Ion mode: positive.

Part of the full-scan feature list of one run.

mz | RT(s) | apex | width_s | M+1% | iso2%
615.554 | 988 | 2.5e1 | 3 | - | -
243.895 | 988 | 1.4e1 | 5 | - | -
149.940 | 988 | 9.1e0 | 6 | - | -
622.633 | 989 | 4.6e1 | 10 | - | -
645.597 | 989 | 3.5e1 | 5 | - | -
537.520 | 989 | 2.8e1 | 3 | - | -
587.528 | 989 | 2.7e1 | 5 | - | -
341.274 | 989 | 2.5e1 | 8 | - | -
496.489 | 989 | 2.4e1 | 4 | - | -
791.617 | 989 | 1.0e1 | 5 | - | -
579.557 | 989 | 4.4e1 | 8 | - | -
146.985 | 989 | 4.1e1 | 34 | - | -
660.635 | 989 | 4.1e1 | 11 | - | -
643.588 | 989 | 3.8e1 | 8 | - | -
548.527 | 989 | 3.4e1 | 10 | - | -
561.517 | 989 | 2.3e1 | 5 | - | -
497.498 | 989 | 1.3e1 | 4 | - | -
359.236 | 989 | 1.2e1 | 4 | - | -
647.624 | 990 | 4.2e1 | 7 | - | -
182.192 | 990 | 3.8e1 | 8 | - | -
690.681 | 990 | 3.6e1 | 3 | - | -
658.618 | 990 | 3.4e1 | 4 | - | -
589.549 | 990 | 3.2e1 | 5 | - | -
443.339 | 990 | 2.6e1 | 7 | - | -
511.496 | 990 | 2.0e1 | 6 | - | -
595.601 | 990 | 4.9e1 | 7 | - | -
659.619 | 990 | 3.0e1 | 10 | - | -
522.498 | 990 | 2.9e1 | 5 | - | -
629.575 | 990 | 2.7e1 | 6 | - | -
727.670 | 990 | 2.0e1 | 4 | - | -
466.420 | 990 | 1.7e1 | 3 | - | -
453.789 | 990 | 9.1e0 | 4 | - | -
552.556 | 991 | 5.1e1 | 14 | - | -
590.570 | 991 | 5.1e1 | 3 | - | -
610.633 | 991 | 4.1e1 | 3 | - | -
670.612 | 991 | 4.0e1 | 7 | - | -
553.553 | 991 | 3.8e1 | 8 | - | -
401.293 | 991 | 2.9e1 | 5 | - | -
527.543 | 991 | 1.3e1 | 3 | - | -
554.570 | 991 | 5.3e1 | 14 | - | -
672.641 | 991 | 4.0e1 | 24 | - | -
569.580 | 991 | 3.2e1 | 6 | - | -
601.536 | 991 | 3.1e1 | 7 | - | -
671.625 | 991 | 3.0e1 | 5 | - | -
508.483 | 991 | 2.7e1 | 4 | - | -
702.563 | 991 | 2.6e1 | 7 | - | -
487.376 | 991 | 2.5e1 | 3 | - | -
545.477 | 991 | 2.5e1 | 3 | - | -
546.506 | 991 | 2.4e1 | 9 | - | -
498.504 | 991 | 2.0e1 | 7 | - | -
105.958 | 991 | 1.5e1 | 14 | - | -
575.420 | 991 | 1.3e1 | 6 | - | -
624.641 | 992 | 5.2e1 | 11 | - | -
591.570 | 992 | 4.6e1 | 6 | - | -
676.658 | 992 | 3.7e1 | 4 | - | -
549.516 | 992 | 3.3e1 | 8 | - | -
565.551 | 992 | 3.1e1 | 10 | - | -
413.269 | 992 | 2.5e1 | 3 | - | -
452.392 | 992 | 1.7e1 | 5 | - | -
500.517 | 992 | 1.7e1 | 4 | - | -
511.508 | 992 | 1.6e1 | 10 | - | -
610.191 | 992 | 5.0e1 | 10 | - | -
576.541 | 992 | 4.9e1 | 5 | - | -
607.593 | 992 | 3.7e1 | 4 | - | -
112.017 | 992 | 3.2e1 | 8 | - | -
371.274 | 992 | 2.2e1 | 10 | - | -
693.448 | 992 | 2.2e1 | 4 | - | -
611.645 | 992 | 1.8e1 | 4 | - | -
720.701 | 992 | 1.8e1 | 6 | - | -
619.453 | 992 | 1.4e1 | 5 | - | -
630.585 | 993 | 4.2e1 | 6 | - | -
528.556 | 993 | 1.9e1 | 3 | - | -
764.533 | 993 | 1.3e1 | 6 | - | -
636.639 | 993 | 5.3e1 | 3 | - | -
650.661 | 993 | 5.2e1 | 28 | - | -
611.195 | 993 | 4.1e1 | 11 | - | -
540.553 | 993 | 3.4e1 | 15 | - | -
273.175 | 993 | 2.1e1 | 6 | - | -
597.514 | 993 | 2.1e1 | 3 | - | -
662.661 | 994 | 5.1e1 | 7 | - | -
649.639 | 994 | 5.1e1 | 6 | - | -
590.558 | 994 | 4.9e1 | 8 | - | -
579.564 | 994 | 4.5e1 | 6 | - | -
690.667 | 994 | 3.9e1 | 6 | - | -
657.603 | 994 | 2.8e1 | 6 | - | -
496.482 | 994 | 2.1e1 | 5 | - | -
747.678 | 994 | 1.8e1 | 4 | - | -
170.102 | 994 | 1.5e1 | 4 | - | -
505.445 | 994 | 1.1e1 | 8 | - | -
145.961 | 994 | 9.5e0 | 5 | - | -
603.562 | 994 | 3.5e1 | 5 | - | -
645.610 | 994 | 2.8e1 | 4 | - | -
763.529 | 994 | 2.0e1 | 3 | - | -
523.497 | 994 | 1.9e1 | 5 | - | -
407.347 | 994 | 1.8e1 | 4 | - | -
712.656 | 994 | 1.8e1 | 3 | - | -
100.510 | 994 | 1.6e1 | 8 | - | -
261.139 | 994 | 1.5e1 | 7 | - | -
396.339 | 994 | 1.4e1 | 5 | - | -
927.266 | 994 | 1.2e1 | 4 | - | -
568.585 | 995 | 4.9e1 | 8 | - | -
401.284 | 995 | 3.1e1 | 8 | - | -
385.304 | 995 | 2.9e1 | 5 | - | -
520.489 | 995 | 2.7e1 | 6 | - | -
569.493 | 995 | 2.6e1 | 4 | - | -
584.613 | 995 | 2.1e1 | 6 | - | -
715.195 | 995 | 1.5e1 | 6 | - | -
616.580 | 995 | 4.7e1 | 12 | - | -
631.599 | 995 | 3.4e1 | 5 | - | -
615.562 | 995 | 3.2e1 | 8 | - | -
666.672 | 995 | 3.1e1 | 4 | - | -
522.506 | 995 | 3.0e1 | 3 | - | -
102.128 | 995 | 2.5e1 | 9 | - | -
612.649 | 995 | 2.2e1 | 5 | - | -
514.535 | 995 | 2.1e1 | 6 | - | -
626.200 | 995 | 1.1e1 | 5 | - | -
605.580 | 996 | 4.6e1 | 12 | - | -
586.526 | 996 | 2.9e1 | 5 | - | -
630.595 | 996 | 3.8e1 | 7 | - | -
657.619 | 996 | 3.1e1 | 11 | - | -
184.988 | 996 | 2.5e1 | 10 | - | -
136.029 | 996 | 1.4e1 | 4 | - | -
484.500 | 996 | 1.4e1 | 5 | - | -
408.364 | 996 | 1.2e1 | 3 | - | -
429.315 | 997 | 3.3e1 | 8 | - | -
641.579 | 997 | 2.6e1 | 10 | - | -
584.510 | 997 | 2.1e1 | 9 | - | -
509.489 | 997 | 1.4e1 | 4 | - | -
636.644 | 997 | 4.8e1 | 8 | - | -
602.566 | 997 | 4.5e1 | 17 | - | -
553.547 | 997 | 3.2e1 | 9 | - | -
485.384 | 997 | 3.1e1 | 5 | - | -
526.539 | 997 | 2.8e1 | 5 | - | -
519.452 | 997 | 2.0e1 | 4 | - | -
751.517 | 997 | 2.0e1 | 4 | - | -
596.612 | 998 | 5.3e1 | 13 | - | -
593.580 | 998 | 5.0e1 | 12 | - | -
607.598 | 998 | 4.0e1 | 3 | - | -
512.510 | 998 | 3.2e1 | 6 | - | -
485.374 | 998 | 2.7e1 | 12 | - | -
525.505 | 998 | 2.1e1 | 3 | - | -
667.605 | 998 | 2.0e1 | 3 | - | -
112.021 | 998 | 1.9e1 | 4 | - | -
577.394 | 998 | 1.8e1 | 4 | - | -
129.992 | 998 | 1.5e1 | 12 | - | -
562.527 | 998 | 4.4e1 | 9 | - | -
575.535 | 998 | 3.3e1 | 4 | - | -
656.609 | 998 | 3.0e1 | 4 | - | -
589.543 | 998 | 3.0e1 | 4 | - | -
561.515 | 998 | 2.7e1 | 6 | - | -
654.602 | 998 | 2.5e1 | 4 | - | -
494.466 | 998 | 2.4e1 | 5 | - | -
613.548 | 998 | 2.1e1 | 6 | - | -
598.622 | 998 | 2.0e1 | 6 | - | -
937.580 | 998 | 1.8e1 | 5 | - | -
399.316 | 999 | 3.0e1 | 3 | - | -
587.514 | 999 | 2.3e1 | 5 | - | -
341.275 | 999 | 1.8e1 | 6 | - | -
384.346 | 999 | 1.3e1 | 5 | - | -
357.266 | 1000 | 3.9e1 | 22 | - | -
339.357 | 1000 | 1.3e1 | 4 | - | -
685.418 | 1000 | 1.0e1 | 3 | - | -
415.295 | 1000 | 5.3e1 | 7 | - | -
568.575 | 1000 | 4.7e1 | 4 | - | -
610.633 | 1000 | 4.5e1 | 7 | - | -
103.957 | 1000 | 2.4e1 | 9 | - | -
704.712 | 1000 | 2.0e1 | 5 | - | -
555.571 | 1000 | 1.8e1 | 8 | - | -
612.522 | 1000 | 1.8e1 | 6 | - | -
113.136 | 1000 | 1.5e1 | 3 | - | -
354.293 | 1000 | 8.5e0 | 5 | - | -
415.288 | 1001 | 5.2e1 | 4 | - | -
167.038 | 1001 | 5.1e1 | 4 | - | -
313.243 | 1001 | 2.9e1 | 8 | - | -
443.329 | 1001 | 2.5e1 | 4 | - | -
496.477 | 1001 | 2.3e1 | 6 | - | -
250.179 | 1001 | 1.4e1 | 4 | - | -
604.577 | 1001 | 4.3e1 | 5 | - | -
646.634 | 1001 | 3.8e1 | 4 | - | -
663.661 | 1001 | 2.4e1 | 4 | - | -
590.562 | 1002 | 5.2e1 | 3 | - | -
658.621 | 1002 | 3.8e1 | 7 | - | -
355.276 | 1002 | 1.6e1 | 7 | - | -
651.665 | 1002 | 3.8e1 | 4 | - | -
510.505 | 1002 | 3.6e1 | 12 | - | -
586.533 | 1002 | 2.3e1 | 6 | - | -
102.093 | 1002 | 2.1e1 | 2 | - | -
639.664 | 1002 | 1.8e1 | 5 | - | -
527.539 | 1002 | 1.5e1 | 4 | - | -
380.332 | 1002 | 9.4e0 | 5 | - | -
638.641 | 1003 | 4.6e1 | 5 | - | -
595.595 | 1003 | 4.3e1 | 17 | - | -
686.659 | 1003 | 3.4e1 | 5 | - | -
668.645 | 1003 | 3.2e1 | 5 | - | -
537.514 | 1003 | 3.0e1 | 12 | - | -
612.642 | 1003 | 2.7e1 | 3 | - | -
585.512 | 1003 | 2.1e1 | 7 | - | -
744.739 | 1003 | 1.4e1 | 4 | - | -
538.536 | 1003 | 5.1e1 | 5 | - | -
630.586 | 1003 | 4.5e1 | 7 | - | -
